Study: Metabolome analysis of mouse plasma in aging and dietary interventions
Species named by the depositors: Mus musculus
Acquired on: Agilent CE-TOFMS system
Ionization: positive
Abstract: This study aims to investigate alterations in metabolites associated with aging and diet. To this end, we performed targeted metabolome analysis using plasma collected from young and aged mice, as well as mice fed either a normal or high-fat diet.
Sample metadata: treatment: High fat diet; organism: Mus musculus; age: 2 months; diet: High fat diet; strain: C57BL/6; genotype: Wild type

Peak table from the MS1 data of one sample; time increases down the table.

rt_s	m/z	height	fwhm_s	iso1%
1689	97.212	2.7e3	6	-
1690	116.996	5.3e3	12	-
1690	83.149	2.9e3	19	-
1692	67.186	3.3e3	6	-
1692	251.073	3.3e3	927	-
1692	65.855	1.1e4	6	-
1692	425.219	6.5e3	17	-
1694	65.968	8.9e3	6	-
1696	66.531	5.0e3	8	-
1697	68.020	3.9e3	13	-
1697	66.936	3.2e3	10	-
1697	66.973	3.2e3	6	-
1698	165.063	3.8e3	10	-
1698	66.954	3.3e3	7	-
1698	425.212	6.2e3	6	-
1699	162.995	4.0e3	5	-
1700	65.996	8.5e3	5	-
1700	151.089	3.9e3	5	-
1701	66.997	3.2e3	7	-
1702	297.239	2.7e3	9	-
1702	65.874	1.1e4	7	-
1702	66.747	4.1e3	4	-
1702	68.021	4.0e3	6	-
1704	67.200	2.9e3	6	-
1705	134.997	5.1e3	22	-
1706	116.996	5.6e3	3	-
1707	67.162	3.5e3	6	-
1708	66.766	3.9e3	8	-
1708	51.106	2.6e3	103	-
1709	107.069	3.8e3	15	-
1710	151.089	3.5e3	7	-
1710	66.578	4.8e3	7	-
1710	87.079	2.5e3	11	-
1712	151.095	3.7e3	5	-
1712	66.375	6.4e3	8	-
1713	116.997	5.3e3	7	-
1714	135.002	6.8e3	11	-
1714	425.213	6.7e3	19	-
1714	162.990	5.0e3	40	-
1714	297.239	2.5e3	16	-
1714	67.030	3.1e3	3	-
1714	84.962	3.0e3	55	-
1715	165.059	3.7e3	50	-
1715	66.837	3.5e3	3	-
1715	457.353	2.8e3	8	-
1716	66.662	4.5e3	5	-
1720	117.010	2.9e3	11	-
1721	116.986	4.6e3	12	-
1721	151.095	4.0e3	7	-
1721	67.323	2.5e3	6	-
1723	66.804	3.9e3	7	-
1723	74.136	2.6e3	7	-
1725	297.245	2.7e3	13	-
1726	66.196	9.8e3	7	-
1726	67.313	2.7e3	5	-
1727	66.230	8.4e3	9	-
1728	66.578	4.6e3	5	-
1728	67.290	2.8e3	4	-
1728	83.149	2.8e3	13	-
1728	267.228	2.5e3	23	-
1730	64.017	4.0e3	90	-
1730	116.996	6.6e3	9	-
1730	135.002	6.4e3	5	-
1731	87.080	3.1e3	27	-
1732	68.017	4.5e3	5	-
1735	66.870	3.4e3	7	-
1735	68.075	2.6e3	5	-
1737	107.072	3.7e3	29	-
1738	66.766	4.0e3	7	-
1739	66.738	3.9e3	5	-
1740	66.230	8.2e3	7	-
1740	68.020	4.2e3	22	-
1740	162.995	3.7e3	7	-
1741	83.149	3.4e3	21	-
1742	107.069	4.3e3	10	-
1743	165.063	4.0e3	9	-
1744	66.024	8.9e3	7	-
1744	162.991	4.8e3	55	-
1745	66.281	7.2e3	4	-
1746	68.076	2.7e3	12	-
1746	67.328	2.6e3	6	-
1747	66.389	6.3e3	4	-
1747	66.761	3.8e3	5	-
1747	66.959	3.3e3	8	-
1748	135.002	6.1e3	17	-
1748	66.955	3.2e3	7	-
1749	134.997	5.7e3	6	-
1750	67.167	3.4e3	9	-
1751	107.069	3.5e3	8	-
1752	68.021	4.2e3	10	-
1753	69.000	4.8e3	5	-
1753	84.963	2.5e3	4	-
1756	68.998	5.9e3	191	-
1756	64.980	2.5e3	3	-
1756	66.319	6.7e3	4	-
1756	165.059	3.5e3	21	-
1757	66.254	8.0e3	5	-
1757	457.353	3.1e3	89	-
1758	65.968	8.9e3	5	-
1759	151.089	4.0e3	41	-
1760	425.213	7.1e3	29	-
1762	116.986	4.7e3	4	-
1763	135.002	5.4e3	7	-
1764	84.962	3.0e3	22	-
1765	64.017	4.1e3	59	-
1765	67.370	2.5e3	5	-
1766	68.021	4.3e3	17	-
1768	67.021	3.3e3	11	-
1768	182.038	2.8e3	8	-
1770	66.249	8.2e3	6	-
1770	66.521	5.0e3	4	-
1770	297.239	2.7e3	5	-
1770	66.230	8.1e3	7	-
1770	369.302	5.0e3	235	-
1773	66.771	3.9e3	6	-
1773	97.216	2.7e3	5	-
1774	67.285	2.9e3	5	-
1775	377.330	3.7e3	539	-
1778	67.209	3.0e3	8	-
1778	116.996	5.6e3	13	-
1778	134.997	5.5e3	24	-
1778	68.997	5.0e3	12	-
1778	182.033	3.1e3	36	-
1780	67.030	3.2e3	5	-
1780	83.149	3.0e3	40	-
1780	74.136	2.5e3	7	-
1780	87.080	2.7e3	33	-
1781	425.220	6.9e3	7	-
1782	66.230	8.1e3	5	-
1783	66.024	8.7e3	9	-
1783	425.213	6.8e3	7	-
1783	69.000	4.9e3	12	-
1783	165.059	3.5e3	7	-
1784	297.239	2.6e3	13	-
1786	66.719	3.8e3	4	-
1786	68.017	3.7e3	14	-
1786	107.069	3.9e3	8	-
1788	68.071	2.6e3	6	-
1788	66.253	8.0e3	15	-
1789	97.171	5.4e3	36	-
1789	66.917	3.4e3	5	-
1790	66.559	4.9e3	10	-
1791	66.300	6.9e3	6	-
1791	66.973	3.1e3	5	-
1794	65.996	8.9e3	7	-
1795	87.042	3.2e3	61	-
1796	65.921	9.7e3	7	-
1796	66.761	3.9e3	7	-
1796	67.333	2.5e3	9	-
1797	165.063	4.2e3	11	-
1797	67.026	3.2e3	8	-
1798	107.069	3.7e3	5	-
1798	117.010	2.8e3	9	-
1799	425.213	6.4e3	11	-
1799	66.860	3.5e3	9	-
1800	297.239	2.8e3	15	-
1801	66.474	5.4e3	7	-
1801	67.002	3.2e3	6	-
1802	107.073	3.7e3	5	-
1803	164.985	2.7e3	18	-
1804	68.021	3.9e3	29	-
1804	135.002	5.9e3	21	-
1804	67.242	2.8e3	5	-
1805	162.991	4.5e3	37	-
1806	66.196	9.8e3	5	-
1807	66.493	5.3e3	7	-
1807	385.291	3.0e3	107	-
1810	66.559	4.9e3	7	-
1810	67.025	3.3e3	7	-
1811	107.069	4.0e3	13	-
1811	297.239	2.8e3	32	-
1811	97.216	2.6e3	7	-
1812	457.347	2.6e3	7	-
1812	116.986	5.0e3	9	-
1812	297.246	2.7e3	11	-
1814	66.625	4.3e3	5	-
1814	107.073	3.4e3	7	-
1816	66.460	5.8e3	6	-
1816	151.089	3.7e3	9	-
1817	67.295	2.6e3	7	-
1818	425.213	6.6e3	26	-
1818	134.997	5.1e3	17	-
1819	67.366	2.5e3	7	-
1820	64.016	4.0e3	16	-
1820	182.033	3.0e3	75	-
1820	135.022	2.6e3	9	-
1822	165.063	3.8e3	19	-
1822	83.149	2.8e3	14	-
1823	457.354	2.7e3	23	-
1825	457.346	2.6e3	12	-
1826	162.995	3.9e3	4	-
1828	87.080	2.7e3	47	-
1829	267.229	2.5e3	5	-
1830	66.860	3.8e3	9	-
1830	107.073	4.1e3	31	-
1831	155.031	6.8e3	22	-
1832	66.028	8.5e3	9	-
1832	68.020	4.2e3	14	-
1832	66.493	5.3e3	6	-
1832	51.106	2.5e3	55	-
1834	116.986	6.2e3	17	-
1834	64.017	4.3e3	95	-
1834	84.962	3.4e3	28	-
1835	68.076	2.7e3	9	-
1836	66.775	3.8e3	6	-
1836	297.246	2.5e3	11	-
1837	66.427	5.7e3	5	-
1837	83.149	3.0e3	39	-
1838	67.314	2.6e3	5	-
1838	135.026	2.7e3	9	-
1839	68.023	4.0e3	12	-
1844	457.353	2.9e3	17	-
1844	68.998	5.6e3	43	-
1844	297.239	2.6e3	4	-
1845	97.171	4.1e3	63	-
1848	135.002	6.0e3	5	-
1848	116.986	4.9e3	9	-
1848	66.945	3.4e3	5	-
1849	67.342	2.6e3	5	-
1850	67.002	3.4e3	4	-
1852	66.728	3.9e3	7	-
1852	66.230	8.3e3	9	-
1853	165.063	3.6e3	4	-
1854	68.021	4.0e3	7	-
1854	151.089	4.1e3	49	-
1854	68.068	2.6e3	4	-
1854	197.224	2.6e3	6	-
1855	385.292	2.6e3	11	-
1857	85.027	5.8e3	1789	-
1857	162.991	5.0e3	113	-
1858	297.239	2.8e3	15	-
1859	165.059	3.5e3	21	-
1860	69.000	5.1e3	6	-
1861	107.073	3.9e3	7	-
1862	66.860	3.6e3	5	-
1862	68.080	2.8e3	8	-
1862	66.573	4.8e3	6	-
1863	135.002	6.3e3	19	-
1863	116.997	6.0e3	19	-
1863	67.016	3.4e3	6	-
1863	182.038	2.7e3	11	-
1864	65.977	9.5e3	5	-
1864	68.020	4.3e3	7	-
1864	97.203	2.6e3	12	-
1865	65.940	9.3e3	6	-
1865	107.069	4.0e3	17	-
1865	66.813	3.6e3	5	-
1866	66.672	4.3e3	4	-
1867	165.063	4.1e3	15	-
1867	66.851	3.4e3	4	-
1868	297.246	2.6e3	6	-
1869	66.033	8.5e3	7	-
1869	66.794	3.9e3	5	-
1869	421.354	2.8e3	555	-
1870	66.629	4.6e3	6	-
1870	267.229	2.6e3	4	-
1870	68.068	2.6e3	5	-
1872	67.021	3.7e3	8	-
1873	97.171	7.8e3	94	-
1873	83.149	3.2e3	11	-
1874	75.079	6.2e3	516	-
1874	64.020	3.7e3	5	-
1875	116.986	4.5e3	7	-
1875	117.010	2.6e3	7	-
1876	134.997	5.4e3	20	-
1877	66.315	7.1e3	5	-
1878	66.521	5.1e3	6	-
1880	66.625	4.5e3	5	-
1880	68.020	4.2e3	13	-
1880	68.076	2.7e3	9	-
1880	68.997	5.5e3	27	-
1882	165.059	4.2e3	23	-
1882	66.757	4.0e3	7	-
1882	151.089	4.0e3	19	-
1883	385.291	2.6e3	15	-
1884	66.681	4.3e3	9	-
1884	67.351	2.6e3	5	-
1885	83.149	2.8e3	4	-
1886	87.080	2.8e3	43	-
1886	457.354	2.8e3	40	-
1886	64.980	2.7e3	15	-
1887	107.073	3.7e3	19	-
1888	267.228	2.5e3	4	-
1888	116.986	6.6e3	6	-
1890	66.719	4.0e3	3	-
1890	68.076	2.6e3	7	-
1894	68.018	4.1e3	16	-
1895	182.033	2.8e3	28	-
1896	135.002	5.4e3	9	-
1896	66.460	5.4e3	5	-
1898	116.996	5.5e3	8	-
1899	66.385	6.2e3	5	-
1899	151.095	3.6e3	5	-
1900	67.030	3.1e3	9	-
1900	67.002	3.4e3	7	-
1901	297.239	3.1e3	44	-
1901	67.271	2.8e3	5	-
1902	182.038	2.7e3	7	-
1902	69.000	5.6e3	22	-
1903	425.213	6.8e3	105	-
1903	66.775	4.0e3	5	-
1904	66.024	9.1e3	8	-
1904	68.017	3.8e3	9	-
1907	116.986	4.8e3	15	-
1907	66.587	4.8e3	5	-
1907	165.059	3.9e3	19	-
1907	64.980	2.9e3	8	-
1908	165.063	3.8e3	12	-
1908	134.997	4.8e3	9	-
1908	117.010	2.9e3	9	-
1909	107.073	3.7e3	17	-
1909	67.026	3.4e3	3	-
1910	66.230	8.3e3	14	-
1910	64.019	3.6e3	5	-
1914	68.023	4.1e3	18	-
1914	51.106	2.8e3	82	-
1915	67.025	3.4e3	3	-
1916	66.380	6.4e3	5	-
1916	182.033	2.9e3	13	-
1916	151.095	3.5e3	3	-
1917	66.253	7.6e3	5	-
1918	66.286	7.1e3	9	-
1921	369.302	4.6e3	118	-
1921	68.017	3.8e3	7	-
1922	165.063	4.1e3	12	-
1922	64.016	3.7e3	22	-
1923	135.002	6.3e3	17	-
1923	116.996	6.2e3	3	-
1924	151.089	3.8e3	12	-
1924	107.069	4.5e3	17	-
1926	66.230	8.4e3	8	-
1927	116.986	4.2e3	5	-
1928	66.587	4.9e3	8	-
1930	116.996	5.5e3	20	-
1932	67.427	2.6e3	5	-
1932	66.366	6.2e3	7	-
1932	66.954	3.3e3	10	-
1932	197.229	2.7e3	74	-
1934	67.271	2.9e3	5	-
1934	68.071	2.6e3	7	-
1934	66.738	4.1e3	8	-
1936	68.997	5.8e3	75	-
1936	67.026	3.4e3	6	-
1936	385.298	2.5e3	13	-
1938	66.258	7.4e3	3	-
1938	87.080	2.5e3	23	-
1938	66.024	9.1e3	14	-
1940	297.239	2.8e3	23	-
1940	117.010	2.7e3	5	-
1942	116.986	4.7e3	5	-
1943	83.149	2.9e3	57	-
1944	151.089	4.5e3	78	-
1944	66.230	8.2e3	8	-
1944	165.059	4.0e3	15	-
1945	182.033	3.1e3	34	-
1947	66.253	7.7e3	6	-
1947	134.997	5.9e3	27	-
1947	67.026	3.3e3	11	-
1948	66.352	6.7e3	8	-
1950	107.073	4.1e3	27	-
1951	67.162	3.4e3	6	-
1951	74.136	2.6e3	5	-
1952	66.024	8.9e3	5	-
1952	68.024	4.2e3	7	-
1952	67.313	2.7e3	6	-
1954	66.380	6.3e3	6	-
1955	66.823	3.9e3	8	-
1955	297.239	2.7e3	7	-
1956	66.775	3.7e3	7	-
1956	66.230	8.1e3	7	-
1957	66.427	5.6e3	5	-
1957	74.136	2.7e3	9	-
1958	425.213	7.0e3	26	-
1958	66.206	9.8e3	6	-
1958	66.254	7.9e3	3	-
1958	67.224	2.9e3	8	-
1960	182.032	3.2e3	3	-
1961	107.069	4.5e3	5	-
1962	66.936	3.3e3	7	-
1962	377.323	3.0e3	4	-
1964	64.017	3.8e3	25	-
1964	151.045	9.6e3	1365	-
1964	165.063	4.4e3	34	20
1965	135.002	7.2e3	9	-
1965	162.991	5.1e3	36	-
1966	385.291	2.6e3	82	-
1966	66.281	7.5e3	7	-
1966	97.211	2.6e3	8	-
1968	425.220	6.4e3	3	-
1968	68.019	3.9e3	9	-
1968	67.233	2.9e3	8	-
1969	66.206	9.8e3	10	-
1969	67.162	3.9e3	7	-
1970	66.418	6.1e3	7	-
1974	116.986	5.3e3	15	-
1974	297.239	3.0e3	37	-
1976	66.371	6.3e3	7	-
1976	107.073	3.8e3	24	-
1979	425.220	6.8e3	7	-
1979	67.026	3.4e3	5	-
